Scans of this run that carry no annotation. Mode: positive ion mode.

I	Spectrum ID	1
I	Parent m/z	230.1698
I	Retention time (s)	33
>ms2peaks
- 100.075 | 100;
- 101.077 | 3;
- 101.932 | 3;
- 114.089 | 7;
- 131.117 | 4;
- 132.105 | 6;
- 143.118 | 8;
- 146.017 | 3;
- 149.107 | 7;
- 155.058 | 6;
- 171.146 | 11;
- 184.994 | 4;
- 213.158 | 16
$$$$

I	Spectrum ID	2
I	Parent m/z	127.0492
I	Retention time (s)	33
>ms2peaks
- 84.958 | 17;
- 86.094 | 4;
- 109.033 | 4;
- 110.022 | 8;
- 110.056 | 2;
- 127.048 | 100
$$$$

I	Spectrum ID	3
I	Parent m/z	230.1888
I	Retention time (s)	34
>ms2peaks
- 100.075 | 21;
- 101.079 | 1;
- 109.102 | 2;
- 114.090 | 5;
- 129.041 | 1;
- 130.088 | 1;
- 132.123 | 1;
- 140.030 | 1;
- 141.019 | 1;
- 155.045 | 1;
- 172.148 | 1;
- 185.963 | 1;
- 189.027 | 2;
- 207.978 | 1;
- 211.006 | 3;
- 212.172 | 1;
- 213.162 | 2;
- 230.185 | 100
$$$$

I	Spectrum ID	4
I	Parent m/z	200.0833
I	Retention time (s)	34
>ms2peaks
- 111.011 | 9;
- 114.971 | 5;
- 116.930 | 5;
- 117.939 | 10;
- 128.946 | 5;
- 135.047 | 6;
- 137.985 | 6;
- 140.066 | 6;
- 152.988 | 7;
- 158.970 | 7;
- 176.973 | 14;
- 183.006 | 9;
- 200.087 | 100
$$$$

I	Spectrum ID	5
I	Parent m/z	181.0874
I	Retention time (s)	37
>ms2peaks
- 84.958 | 44;
- 93.070 | 33;
- 94.972 | 39;
- 97.967 | 82;
- 117.929 | 26;
- 118.073 | 35;
- 134.988 | 32;
- 139.958 | 45;
- 140.960 | 42;
- 141.959 | 56;
- 158.973 | 33;
- 159.967 | 100;
- 165.001 | 32;
- 171.968 | 50
$$$$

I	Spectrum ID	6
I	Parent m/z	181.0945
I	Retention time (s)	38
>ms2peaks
- 83.082 | 7;
- 95.972 | 4;
- 97.968 | 22;
- 111.966 | 4;
- 130.976 | 4;
- 136.114 | 3;
- 139.962 | 12;
- 141.960 | 5;
- 147.065 | 9;
- 157.969 | 9;
- 158.977 | 10;
- 177.977 | 5;
- 181.091 | 100
$$$$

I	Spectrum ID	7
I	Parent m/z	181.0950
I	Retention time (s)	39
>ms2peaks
- 96.966 | 5;
- 96.996 | 4;
- 97.968 | 16;
- 111.970 | 3;
- 113.079 | 4;
- 115.979 | 6;
- 139.033 | 4;
- 141.916 | 3;
- 141.955 | 8;
- 157.959 | 4;
- 159.969 | 14;
- 163.935 | 3;
- 165.080 | 18;
- 177.978 | 3;
- 181.092 | 100
$$$$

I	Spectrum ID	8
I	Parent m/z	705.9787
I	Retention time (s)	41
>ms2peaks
- 86.060 | 7;
- 138.057 | 11;
- 168.058 | 8;
- 248.978 | 10;
- 322.872 | 9;
- 394.967 | 7;
- 430.849 | 13;
- 518.010 | 12;
- 538.859 | 7;
- 561.439 | 8;
- 582.021 | 7;
- 599.937 | 14;
- 601.940 | 8;
- 602.025 | 20;
- 644.013 | 62;
- 684.928 | 11;
- 685.988 | 13;
- 705.986 | 100
$$$$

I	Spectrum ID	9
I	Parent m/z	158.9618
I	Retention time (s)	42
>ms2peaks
- 97.969 | 5;
- 99.090 | 22;
- 100.074 | 100;
- 101.080 | 12;
- 106.990 | 6;
- 113.967 | 9;
- 114.090 | 6;
- 117.099 | 19;
- 117.924 | 4;
- 125.002 | 13;
- 126.007 | 4;
- 128.949 | 15;
- 135.939 | 5;
- 141.960 | 4;
- 146.962 | 4
$$$$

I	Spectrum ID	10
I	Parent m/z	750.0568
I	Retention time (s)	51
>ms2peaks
- 129.051 | 100;
- 204.087 | 16;
- 227.928 | 8;
- 380.895 | 7;
- 453.988 | 7;
- 535.947 | 8;
- 574.165 | 6;
- 584.671 | 8;
- 592.727 | 6;
- 596.748 | 8;
- 602.028 | 8;
- 622.045 | 8;
- 666.021 | 7;
- 671.892 | 8;
- 705.522 | 13;
- 705.989 | 30;
- 729.932 | 10;
- 739.868 | 12
$$$$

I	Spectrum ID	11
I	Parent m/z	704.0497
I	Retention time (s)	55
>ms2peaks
- 84.962 | 8;
- 104.971 | 9;
- 204.095 | 7;
- 367.970 | 8;
- 394.142 | 7;
- 413.986 | 9;
- 420.096 | 9;
- 482.832 | 7;
- 509.785 | 8;
- 532.604 | 8;
- 552.810 | 8;
- 577.967 | 8;
- 582.003 | 12;
- 602.015 | 10;
- 617.967 | 7;
- 644.012 | 100;
- 645.009 | 9;
- 677.980 | 8
$$$$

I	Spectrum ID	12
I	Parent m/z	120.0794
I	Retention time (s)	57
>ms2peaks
- 96.994 | 4;
- 97.997 | 5;
- 102.970 | 3;
- 103.035 | 2;
- 103.053 | 8;
- 116.003 | 3;
- 120.078 | 100
$$$$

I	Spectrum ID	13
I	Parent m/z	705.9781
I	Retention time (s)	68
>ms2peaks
- 108.844 | 10;
- 204.092 | 11;
- 309.949 | 8;
- 375.962 | 7;
- 436.006 | 10;
- 440.979 | 7;
- 493.951 | 12;
- 563.672 | 12;
- 582.000 | 7;
- 597.964 | 8;
- 602.032 | 26;
- 635.787 | 8;
- 644.008 | 100;
- 644.926 | 8;
- 644.999 | 11;
- 646.054 | 16;
- 686.998 | 9;
- 705.988 | 59
$$$$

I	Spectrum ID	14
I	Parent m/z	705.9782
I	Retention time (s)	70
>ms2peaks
- 86.906 | 8;
- 186.079 | 10;
- 297.925 | 8;
- 364.044 | 8;
- 393.991 | 9;
- 415.022 | 8;
- 465.987 | 8;
- 581.968 | 8;
- 582.018 | 14;
- 585.497 | 9;
- 590.766 | 12;
- 602.018 | 15;
- 605.253 | 12;
- 624.885 | 9;
- 643.966 | 10;
- 644.012 | 100;
- 645.022 | 9;
- 705.986 | 75
$$$$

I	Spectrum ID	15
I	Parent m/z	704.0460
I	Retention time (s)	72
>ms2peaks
- 138.052 | 7;
- 204.084 | 7;
- 208.966 | 7;
- 244.917 | 9;
- 245.942 | 8;
- 248.981 | 8;
- 288.851 | 9;
- 290.905 | 8;
- 366.296 | 11;
- 391.976 | 7;
- 540.016 | 13;
- 595.353 | 9;
- 602.027 | 20;
- 603.033 | 8;
- 644.014 | 100;
- 644.845 | 7;
- 645.017 | 29;
- 646.009 | 13
$$$$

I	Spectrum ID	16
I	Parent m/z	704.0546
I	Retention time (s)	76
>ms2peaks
- 204.087 | 9;
- 229.977 | 8;
- 248.922 | 13;
- 303.960 | 11;
- 351.981 | 7;
- 372.984 | 9;
- 384.143 | 9;
- 385.904 | 8;
- 435.979 | 10;
- 578.779 | 9;
- 582.023 | 8;
- 602.030 | 12;
- 602.063 | 11;
- 643.931 | 10;
- 644.004 | 100;
- 645.019 | 18;
- 685.955 | 9;
- 686.892 | 7
$$$$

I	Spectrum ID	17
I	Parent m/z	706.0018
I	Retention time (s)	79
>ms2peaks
- 84.910 | 7;
- 248.984 | 8;
- 250.028 | 7;
- 311.953 | 7;
- 352.016 | 7;
- 353.956 | 7;
- 366.142 | 19;
- 373.035 | 8;
- 395.107 | 8;
- 435.978 | 11;
- 557.945 | 8;
- 598.975 | 7;
- 602.036 | 18;
- 611.091 | 8;
- 637.967 | 7;
- 644.005 | 100;
- 644.050 | 23;
- 645.016 | 15
$$$$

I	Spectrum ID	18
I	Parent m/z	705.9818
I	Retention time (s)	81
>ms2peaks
- 86.101 | 8;
- 88.078 | 6;
- 161.093 | 7;
- 162.961 | 9;
- 433.767 | 7;
- 453.904 | 7;
- 549.448 | 8;
- 569.784 | 7;
- 600.910 | 7;
- 601.965 | 8;
- 602.024 | 21;
- 643.921 | 7;
- 644.007 | 100;
- 645.014 | 11;
- 646.018 | 8;
- 676.262 | 8;
- 703.990 | 9;
- 705.983 | 70
$$$$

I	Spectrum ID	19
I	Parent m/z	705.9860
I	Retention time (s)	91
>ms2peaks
- 287.834 | 7;
- 288.929 | 7;
- 347.943 | 12;
- 392.972 | 13;
- 393.097 | 7;
- 454.989 | 8;
- 475.979 | 9;
- 574.884 | 7;
- 582.019 | 25;
- 583.022 | 12;
- 591.970 | 8;
- 602.012 | 32;
- 644.013 | 100;
- 645.005 | 20;
- 648.739 | 11;
- 657.996 | 9;
- 661.437 | 10;
- 705.980 | 53
$$$$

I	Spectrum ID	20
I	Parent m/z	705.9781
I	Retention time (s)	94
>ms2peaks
- 245.928 | 9;
- 263.950 | 12;
- 269.997 | 8;
- 281.980 | 11;
- 391.959 | 7;
- 399.891 | 13;
- 415.266 | 10;
- 457.864 | 9;
- 513.440 | 9;
- 520.098 | 10;
- 521.001 | 14;
- 597.817 | 8;
- 602.027 | 24;
- 644.007 | 100;
- 645.011 | 28;
- 645.266 | 7;
- 685.981 | 15;
- 705.980 | 97
$$$$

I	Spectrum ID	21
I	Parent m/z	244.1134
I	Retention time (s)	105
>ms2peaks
- 151.077 | 8;
- 163.905 | 7;
- 171.961 | 5;
- 173.053 | 11;
- 195.966 | 5;
- 214.930 | 7;
- 215.932 | 6;
- 218.024 | 10;
- 223.869 | 6;
- 244.117 | 100
$$$$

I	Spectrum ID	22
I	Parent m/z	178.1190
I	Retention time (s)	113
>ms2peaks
- 91.054 | 8;
- 119.047 | 18;
- 132.986 | 2;
- 158.977 | 3;
- 178.122 | 100
$$$$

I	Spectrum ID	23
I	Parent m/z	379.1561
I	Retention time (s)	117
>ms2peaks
- 121.102 | 5;
- 134.012 | 6;
- 160.008 | 9;
- 178.935 | 7;
- 195.051 | 6;
- 206.871 | 5;
- 217.099 | 12;
- 219.963 | 8;
- 227.208 | 9;
- 265.055 | 7;
- 313.938 | 8;
- 317.200 | 6;
- 318.943 | 6;
- 319.214 | 6;
- 356.192 | 6;
- 358.817 | 4;
- 375.880 | 5;
- 379.157 | 100
$$$$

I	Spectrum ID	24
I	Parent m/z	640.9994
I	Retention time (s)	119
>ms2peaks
- 160.927 | 48;
- 168.945 | 48;
- 208.956 | 47;
- 248.936 | 47;
- 271.936 | 40;
- 319.990 | 40;
- 372.028 | 38;
- 427.907 | 31;
- 455.997 | 78;
- 512.911 | 36;
- 530.958 | 48;
- 562.013 | 40;
- 582.007 | 36;
- 602.012 | 100;
- 602.248 | 53;
- 617.967 | 40;
- 630.969 | 52;
- 638.022 | 36
$$$$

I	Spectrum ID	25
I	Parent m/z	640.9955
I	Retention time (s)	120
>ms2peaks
- 207.972 | 33;
- 233.163 | 53;
- 245.938 | 43;
- 255.004 | 50;
- 310.019 | 53;
- 319.995 | 35;
- 404.108 | 55;
- 414.951 | 42;
- 459.987 | 90;
- 502.000 | 35;
- 515.380 | 35;
- 517.013 | 37;
- 582.019 | 80;
- 601.968 | 65;
- 602.023 | 100;
- 603.120 | 38;
- 622.018 | 50;
- 637.978 | 38
$$$$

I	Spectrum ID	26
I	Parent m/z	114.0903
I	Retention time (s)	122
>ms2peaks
- 90.945 | 21;
- 107.972 | 8;
- 114.090 | 100
$$$$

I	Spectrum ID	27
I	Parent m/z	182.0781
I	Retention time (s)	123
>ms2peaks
- 95.970 | 7;
- 97.966 | 10;
- 97.990 | 4;
- 125.963 | 5;
- 141.955 | 5;
- 149.041 | 7;
- 165.050 | 7;
- 182.078 | 100
$$$$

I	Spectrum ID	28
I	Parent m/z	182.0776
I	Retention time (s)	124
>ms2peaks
- 97.966 | 11;
- 110.031 | 4;
- 113.961 | 7;
- 119.027 | 8;
- 131.968 | 6;
- 140.958 | 6;
- 141.959 | 7;
- 145.133 | 6;
- 152.954 | 8;
- 155.934 | 4;
- 159.962 | 11;
- 171.962 | 7;
- 182.079 | 100
$$$$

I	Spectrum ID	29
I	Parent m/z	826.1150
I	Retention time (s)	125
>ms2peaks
- 146.059 | 7;
- 160.093 | 4;
- 188.071 | 26;
- 205.099 | 20;
- 245.904 | 3;
- 247.928 | 3;
- 393.968 | 5;
- 411.955 | 3;
- 413.043 | 3;
- 475.985 | 4;
- 477.986 | 7;
- 539.991 | 4;
- 621.856 | 3;
- 622.031 | 100;
- 623.032 | 8;
- 624.041 | 3;
- 782.455 | 4;
- 813.325 | 3
$$$$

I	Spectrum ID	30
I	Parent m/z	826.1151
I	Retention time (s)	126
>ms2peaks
- 188.040 | 4;
- 188.070 | 22;
- 189.076 | 4;
- 205.096 | 18;
- 206.100 | 7;
- 270.939 | 3;
- 331.947 | 3;
- 351.964 | 3;
- 373.963 | 4;
- 415.969 | 3;
- 475.988 | 6;
- 540.001 | 6;
- 621.952 | 3;
- 622.029 | 100;
- 623.028 | 14;
- 624.027 | 4;
- 662.294 | 3;
- 738.735 | 3
$$$$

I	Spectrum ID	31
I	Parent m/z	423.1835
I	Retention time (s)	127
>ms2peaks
- 158.996 | 3;
- 168.070 | 4;
- 188.074 | 3;
- 207.000 | 3;
- 238.096 | 4;
- 260.058 | 5;
- 261.128 | 15;
- 313.202 | 4;
- 322.173 | 4;
- 331.221 | 8;
- 363.000 | 3;
- 405.421 | 2;
- 420.205 | 3;
- 421.220 | 5;
- 423.180 | 100
$$$$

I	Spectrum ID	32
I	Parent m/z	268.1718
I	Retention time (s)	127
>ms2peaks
- 75.055 | 11;
- 116.105 | 37;
- 133.069 | 9;
- 134.065 | 10;
- 136.058 | 9;
- 137.026 | 9;
- 141.906 | 9;
- 145.065 | 57;
- 146.067 | 20;
- 151.061 | 9;
- 162.087 | 16;
- 163.082 | 12;
- 178.087 | 22;
- 180.107 | 17;
- 190.087 | 71;
- 225.121 | 48;
- 226.128 | 11;
- 268.171 | 100
$$$$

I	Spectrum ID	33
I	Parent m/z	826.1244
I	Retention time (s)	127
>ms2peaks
- 138.061 | 3;
- 146.060 | 12;
- 188.068 | 21;
- 205.097 | 32;
- 206.101 | 4;
- 212.901 | 3;
- 298.041 | 4;
- 391.977 | 4;
- 477.990 | 9;
- 538.838 | 4;
- 540.005 | 13;
- 541.008 | 5;
- 543.797 | 3;
- 558.005 | 6;
- 622.031 | 100;
- 623.036 | 14;
- 694.906 | 4;
- 748.991 | 4
$$$$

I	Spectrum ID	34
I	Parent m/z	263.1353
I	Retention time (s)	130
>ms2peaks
- 86.095 | 8;
- 101.080 | 4;
- 132.100 | 3;
- 133.106 | 5;
- 136.928 | 2;
- 173.102 | 3;
- 193.067 | 3;
- 201.052 | 3;
- 222.995 | 3;
- 244.103 | 3;
- 261.129 | 100;
- 263.136 | 38
$$$$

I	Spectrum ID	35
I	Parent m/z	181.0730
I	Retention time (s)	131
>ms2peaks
- 124.048 | 19;
- 139.054 | 12;
- 141.955 | 5;
- 142.068 | 10;
- 159.001 | 6;
- 162.936 | 8;
- 181.074 | 100
$$$$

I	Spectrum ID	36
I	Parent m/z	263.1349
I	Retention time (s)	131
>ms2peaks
- 119.089 | 2;
- 132.103 | 5;
- 261.129 | 100;
- 263.134 | 28
$$$$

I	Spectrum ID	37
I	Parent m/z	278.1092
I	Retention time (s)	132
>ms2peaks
- 84.957 | 12;
- 100.071 | 11;
- 142.947 | 9;
- 149.022 | 8;
- 163.026 | 9;
- 174.110 | 11;
- 208.059 | 11;
- 209.979 | 9;
- 212.947 | 8;
- 217.115 | 13;
- 224.991 | 8;
- 237.979 | 8;
- 254.072 | 14;
- 264.929 | 7;
- 275.104 | 11;
- 276.070 | 8;
- 276.113 | 100;
- 278.111 | 22
$$$$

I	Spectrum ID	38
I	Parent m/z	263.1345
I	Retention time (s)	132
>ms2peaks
- 261.130 | 100;
- 263.134 | 34
$$$$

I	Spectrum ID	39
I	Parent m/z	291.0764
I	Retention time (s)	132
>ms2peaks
- 127.060 | 7;
- 133.018 | 9;
- 142.067 | 6;
- 151.031 | 8;
- 177.042 | 5;
- 199.992 | 6;
- 202.087 | 8;
- 203.001 | 5;
- 204.010 | 5;
- 221.070 | 6;
- 222.015 | 5;
- 227.195 | 5;
- 231.086 | 13;
- 232.093 | 5;
- 259.871 | 5;
- 287.806 | 6;
- 289.087 | 100;
- 289.331 | 4
$$$$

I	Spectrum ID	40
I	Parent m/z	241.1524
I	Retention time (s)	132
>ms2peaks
- 89.059 | 100;
- 90.062 | 54;
- 91.061 | 8;
- 92.065 | 6;
- 133.085 | 46;
- 134.090 | 53;
- 151.094 | 6;
- 177.108 | 18;
- 178.115 | 32;
- 181.121 | 9;
- 185.927 | 7;
- 194.941 | 7;
- 196.127 | 13;
- 225.108 | 8;
- 239.147 | 26;
- 241.156 | 7
$$$$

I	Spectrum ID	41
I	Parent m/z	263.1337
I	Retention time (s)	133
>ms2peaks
- 131.138 | 3;
- 132.090 | 3;
- 148.940 | 3;
- 157.047 | 4;
- 159.094 | 3;
- 180.941 | 3;
- 204.066 | 4;
- 205.015 | 4;
- 239.885 | 4;
- 245.106 | 4;
- 258.743 | 4;
- 261.129 | 100;
- 263.133 | 39
$$$$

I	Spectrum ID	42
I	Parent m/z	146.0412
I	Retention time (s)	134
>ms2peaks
- 88.022 | 17;
- 103.953 | 13;
- 104.045 | 26;
- 112.027 | 10;
- 115.007 | 8;
- 117.037 | 9;
- 118.944 | 15;
- 118.999 | 12;
- 121.031 | 13;
- 126.044 | 66;
- 130.048 | 16;
- 133.032 | 15;
- 146.041 | 100
$$$$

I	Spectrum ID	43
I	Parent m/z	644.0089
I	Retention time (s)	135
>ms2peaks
- 175.119 | 6;
- 311.944 | 6;
- 354.956 | 6;
- 356.959 | 6;
- 363.089 | 5;
- 388.079 | 6;
- 405.030 | 6;
- 463.849 | 5;
- 477.982 | 5;
- 522.010 | 8;
- 558.028 | 6;
- 579.550 | 6;
- 602.018 | 22;
- 603.031 | 6;
- 640.817 | 5;
- 640.998 | 34;
- 641.139 | 6;
- 644.013 | 100
$$$$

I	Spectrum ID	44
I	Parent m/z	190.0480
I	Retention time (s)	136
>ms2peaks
- 87.043 | 6;
- 89.004 | 4;
- 101.056 | 8;
- 144.044 | 27;
- 145.046 | 4;
- 148.988 | 6;
- 149.938 | 4;
- 162.054 | 56;
- 165.981 | 4;
- 167.975 | 5;
- 172.041 | 14;
- 178.107 | 4;
- 190.049 | 100
$$$$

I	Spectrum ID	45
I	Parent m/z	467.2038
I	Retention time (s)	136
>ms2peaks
- 161.023 | 6;
- 240.025 | 5;
- 277.115 | 4;
- 281.193 | 6;
- 305.157 | 14;
- 306.158 | 8;
- 311.978 | 6;
- 315.286 | 7;
- 343.077 | 5;
- 354.143 | 4;
- 365.977 | 4;
- 370.956 | 4;
- 407.029 | 5;
- 442.976 | 4;
- 449.105 | 4;
- 450.086 | 4;
- 465.141 | 4;
- 467.210 | 100
$$$$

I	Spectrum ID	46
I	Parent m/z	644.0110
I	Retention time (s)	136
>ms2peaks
- 138.053 | 7;
- 240.940 | 9;
- 310.952 | 7;
- 313.012 | 11;
- 379.211 | 8;
- 439.969 | 10;
- 455.956 | 7;
- 475.997 | 9;
- 518.014 | 8;
- 602.034 | 18;
- 603.034 | 8;
- 622.030 | 8;
- 622.086 | 9;
- 637.966 | 10;
- 641.000 | 40;
- 641.495 | 9;
- 642.016 | 8;
- 644.010 | 100
$$$$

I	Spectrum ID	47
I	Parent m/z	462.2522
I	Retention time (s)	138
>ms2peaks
- 177.122 | 10;
- 205.193 | 8;
- 218.063 | 8;
- 239.140 | 11;
- 263.958 | 7;
- 283.176 | 100;
- 284.176 | 8;
- 285.003 | 7;
- 305.152 | 15;
- 323.252 | 7;
- 348.222 | 9;
- 358.091 | 9;
- 371.001 | 11;
- 381.655 | 9;
- 383.332 | 8;
- 415.976 | 8;
- 434.496 | 12;
- 437.937 | 7
$$$$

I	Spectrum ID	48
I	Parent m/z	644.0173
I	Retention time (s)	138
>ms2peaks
- 170.151 | 5;
- 269.948 | 7;
- 274.919 | 5;
- 297.166 | 7;
- 321.937 | 5;
- 324.983 | 5;
- 333.401 | 5;
- 338.070 | 8;
- 362.934 | 8;
- 441.090 | 8;
- 450.207 | 5;
- 591.535 | 5;
- 602.032 | 19;
- 603.033 | 5;
- 623.009 | 6;
- 637.994 | 8;
- 641.003 | 8;
- 644.008 | 100
$$$$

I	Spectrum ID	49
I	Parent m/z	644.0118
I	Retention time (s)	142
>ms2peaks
- 225.009 | 6;
- 271.995 | 7;
- 308.938 | 5;
- 319.082 | 6;
- 363.885 | 5;
- 437.504 | 5;
- 479.279 | 5;
- 519.932 | 5;
- 542.598 | 6;
- 562.005 | 8;
- 602.011 | 8;
- 603.049 | 6;
- 623.027 | 5;
- 640.992 | 15;
- 641.020 | 16;
- 641.501 | 22;
- 642.503 | 5;
- 644.014 | 100
$$$$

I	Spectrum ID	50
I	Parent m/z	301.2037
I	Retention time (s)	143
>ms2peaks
- 89.059 | 24;
- 133.085 | 25;
- 177.110 | 12;
- 195.121 | 3;
- 239.147 | 3;
- 283.174 | 100;
- 284.177 | 16;
- 285.181 | 2
$$$$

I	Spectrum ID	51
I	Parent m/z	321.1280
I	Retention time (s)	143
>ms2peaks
- 233.065 | 3;
- 237.978 | 3;
- 261.132 | 10;
- 319.135 | 100;
- 319.229 | 3;
- 321.129 | 53
$$$$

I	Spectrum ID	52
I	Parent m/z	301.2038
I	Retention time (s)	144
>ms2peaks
- 89.059 | 27;
- 133.085 | 25;
- 177.111 | 13;
- 195.123 | 3;
- 239.149 | 3;
- 283.174 | 100;
- 284.178 | 15;
- 285.176 | 2
$$$$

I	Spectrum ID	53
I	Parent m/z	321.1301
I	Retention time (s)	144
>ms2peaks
- 261.130 | 4;
- 319.135 | 100;
- 321.131 | 12
$$$$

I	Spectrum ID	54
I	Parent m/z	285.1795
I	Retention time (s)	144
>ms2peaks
- 87.042 | 4;
- 89.059 | 100;
- 90.061 | 21;
- 91.077 | 3;
- 107.070 | 3;
- 133.085 | 62;
- 134.088 | 23;
- 135.091 | 4;
- 152.104 | 3;
- 177.112 | 34;
- 178.115 | 26;
- 179.118 | 3;
- 193.059 | 3;
- 195.120 | 5;
- 239.147 | 5;
- 240.142 | 5;
- 283.173 | 46;
- 285.179 | 8
$$$$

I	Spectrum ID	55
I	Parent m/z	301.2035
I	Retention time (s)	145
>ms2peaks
- 89.059 | 29;
- 133.084 | 33;
- 177.110 | 14;
- 195.125 | 2;
- 239.150 | 3;
- 283.174 | 100;
- 284.178 | 13;
- 285.177 | 4
$$$$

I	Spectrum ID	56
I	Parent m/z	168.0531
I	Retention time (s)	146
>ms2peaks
- 84.959 | 13;
- 85.950 | 7;
- 86.974 | 5;
- 105.015 | 10;
- 117.039 | 8;
- 125.988 | 18;
- 126.044 | 23;
- 126.949 | 6;
- 135.046 | 7;
- 139.053 | 43;
- 143.993 | 9;
- 147.036 | 8;
- 148.057 | 10;
- 155.046 | 7;
- 159.015 | 6;
- 162.010 | 7;
- 163.027 | 6;
- 168.054 | 100
$$$$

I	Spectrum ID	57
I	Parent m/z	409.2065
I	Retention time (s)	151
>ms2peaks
- 84.052 | 8;
- 160.972 | 8;
- 187.945 | 7;
- 189.025 | 7;
- 221.122 | 7;
- 235.084 | 6;
- 239.035 | 6;
- 259.012 | 9;
- 285.018 | 6;
- 292.978 | 5;
- 307.065 | 5;
- 329.152 | 7;
- 339.222 | 5;
- 388.179 | 8;
- 407.145 | 8;
- 409.202 | 100
$$$$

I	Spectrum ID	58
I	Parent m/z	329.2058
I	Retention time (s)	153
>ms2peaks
- 89.059 | 100;
- 90.063 | 8;
- 133.085 | 100;
- 134.088 | 8;
- 177.111 | 44;
- 178.114 | 5;
- 195.122 | 5;
- 221.136 | 8;
- 239.147 | 5;
- 283.174 | 7;
- 284.178 | 2;
- 327.200 | 98;
- 329.208 | 3
$$$$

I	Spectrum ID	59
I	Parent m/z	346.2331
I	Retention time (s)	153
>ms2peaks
- 89.059 | 46;
- 90.063 | 3;
- 133.085 | 46;
- 134.088 | 5;
- 177.111 | 15;
- 178.115 | 3;
- 183.078 | 2;
- 221.138 | 5;
- 239.146 | 4;
- 283.175 | 3;
- 327.200 | 100;
- 328.203 | 28;
- 329.205 | 5;
- 344.228 | 6
$$$$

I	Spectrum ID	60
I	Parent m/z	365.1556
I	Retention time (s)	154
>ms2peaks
- 305.153 | 6;
- 363.161 | 100;
- 365.157 | 50
$$$$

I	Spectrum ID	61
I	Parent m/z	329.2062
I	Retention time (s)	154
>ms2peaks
- 87.044 | 3;
- 89.059 | 99;
- 90.061 | 5;
- 107.070 | 2;
- 133.085 | 100;
- 134.088 | 10;
- 177.110 | 35;
- 178.113 | 5;
- 195.122 | 3;
- 221.135 | 9;
- 239.148 | 9;
- 283.174 | 6;
- 327.200 | 91;
- 329.206 | 3
$$$$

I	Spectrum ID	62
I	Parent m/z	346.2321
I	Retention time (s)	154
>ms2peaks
- 89.059 | 46;
- 90.061 | 2;
- 133.085 | 40;
- 134.088 | 3;
- 177.111 | 17;
- 178.113 | 2;
- 221.139 | 3;
- 239.148 | 3;
- 283.174 | 4;
- 327.200 | 100;
- 328.203 | 29;
- 329.207 | 5;
- 344.227 | 5
$$$$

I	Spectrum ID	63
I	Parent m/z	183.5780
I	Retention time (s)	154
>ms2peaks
- 112.082 | 4;
- 113.959 | 5;
- 126.044 | 18;
- 139.051 | 24;
- 140.014 | 5;
- 141.951 | 5;
- 144.010 | 5;
- 145.014 | 11;
- 148.056 | 4;
- 153.061 | 5;
- 159.967 | 9;
- 161.064 | 100;
- 162.068 | 9;
- 163.029 | 9;
- 163.060 | 4;
- 177.975 | 4;
- 181.039 | 9;
- 182.068 | 4
$$$$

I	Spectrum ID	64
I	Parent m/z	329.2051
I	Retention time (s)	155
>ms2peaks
- 89.059 | 85;
- 90.056 | 2;
- 91.074 | 3;
- 133.084 | 100;
- 134.089 | 7;
- 177.112 | 44;
- 178.114 | 2;
- 221.139 | 5;
- 239.148 | 8;
- 241.146 | 2;
- 283.174 | 4;
- 327.200 | 89;
- 329.209 | 3
$$$$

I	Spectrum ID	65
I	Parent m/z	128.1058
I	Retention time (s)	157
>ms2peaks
- 83.086 | 11;
- 86.096 | 72;
- 106.007 | 7;
- 124.967 | 4;
- 128.105 | 100
$$$$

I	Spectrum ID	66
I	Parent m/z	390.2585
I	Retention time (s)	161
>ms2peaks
- 89.059 | 36;
- 133.085 | 36;
- 134.089 | 3;
- 177.111 | 19;
- 205.090 | 4;
- 221.136 | 5;
- 283.173 | 3;
- 327.199 | 3;
- 371.226 | 100;
- 372.230 | 23;
- 373.231 | 5;
- 388.253 | 16
$$$$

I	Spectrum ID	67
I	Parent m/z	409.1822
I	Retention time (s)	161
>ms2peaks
- 187.012 | 1;
- 230.979 | 1;
- 231.133 | 1;
- 349.186 | 6;
- 350.187 | 2;
- 407.188 | 47;
- 409.182 | 100
$$$$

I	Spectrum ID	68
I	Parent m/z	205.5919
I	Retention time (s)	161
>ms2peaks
- 97.986 | 4;
- 113.034 | 4;
- 116.069 | 3;
- 126.044 | 15;
- 139.051 | 17;
- 143.008 | 5;
- 145.016 | 15;
- 148.057 | 9;
- 152.058 | 4;
- 160.054 | 8;
- 161.064 | 100;
- 162.065 | 13;
- 163.030 | 14;
- 165.062 | 5;
- 174.071 | 6;
- 183.078 | 81;
- 184.078 | 5;
- 189.040 | 29
$$$$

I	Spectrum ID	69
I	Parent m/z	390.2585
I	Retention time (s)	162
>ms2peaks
- 89.059 | 35;
- 133.085 | 38;
- 134.088 | 3;
- 177.111 | 20;
- 178.115 | 3;
- 221.137 | 5;
- 265.163 | 2;
- 283.175 | 3;
- 327.199 | 3;
- 371.226 | 100;
- 372.230 | 22;
- 373.231 | 3;
- 388.254 | 14
$$$$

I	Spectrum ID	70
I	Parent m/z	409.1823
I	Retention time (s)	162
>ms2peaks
- 349.181 | 12;
- 407.188 | 100;
- 409.186 | 14
$$$$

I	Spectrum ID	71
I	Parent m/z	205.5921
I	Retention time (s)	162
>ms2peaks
- 100.991 | 9;
- 108.032 | 10;
- 126.043 | 23;
- 139.050 | 29;
- 145.014 | 30;
- 147.020 | 11;
- 148.059 | 7;
- 152.055 | 22;
- 158.151 | 8;
- 159.078 | 9;
- 160.060 | 9;
- 161.065 | 98;
- 163.027 | 17;
- 181.032 | 10;
- 183.077 | 100;
- 184.078 | 7;
- 189.046 | 7;
- 191.036 | 8
$$$$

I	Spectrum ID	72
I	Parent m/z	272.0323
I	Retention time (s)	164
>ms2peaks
- 92.049 | 17;
- 108.043 | 18;
- 116.027 | 5;
- 156.010 | 100;
- 157.013 | 8;
- 158.008 | 6;
- 272.034 | 7
$$$$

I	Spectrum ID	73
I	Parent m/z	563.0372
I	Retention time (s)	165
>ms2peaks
- 271.036 | 4;
- 293.012 | 100;
- 294.019 | 12;
- 295.011 | 10;
- 308.982 | 5;
- 311.024 | 6;
- 399.227 | 2;
- 481.257 | 3
$$$$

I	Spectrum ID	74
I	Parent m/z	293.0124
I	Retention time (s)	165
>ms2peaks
- 157.017 | 6;
- 159.006 | 4;
- 182.006 | 4;
- 189.038 | 6;
- 193.133 | 8;
- 199.952 | 7;
- 202.106 | 5;
- 209.032 | 6;
- 237.924 | 4;
- 248.899 | 4;
- 260.046 | 4;
- 277.221 | 4;
- 287.103 | 4;
- 293.012 | 100
$$$$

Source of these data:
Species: Homo sapiens
MS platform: maXis
Study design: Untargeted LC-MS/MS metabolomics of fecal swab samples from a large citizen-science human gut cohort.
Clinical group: unhealthy (not otherwise specified)
Material: feces
Extract: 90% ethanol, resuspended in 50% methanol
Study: AmericanGut3K dataset
Accession: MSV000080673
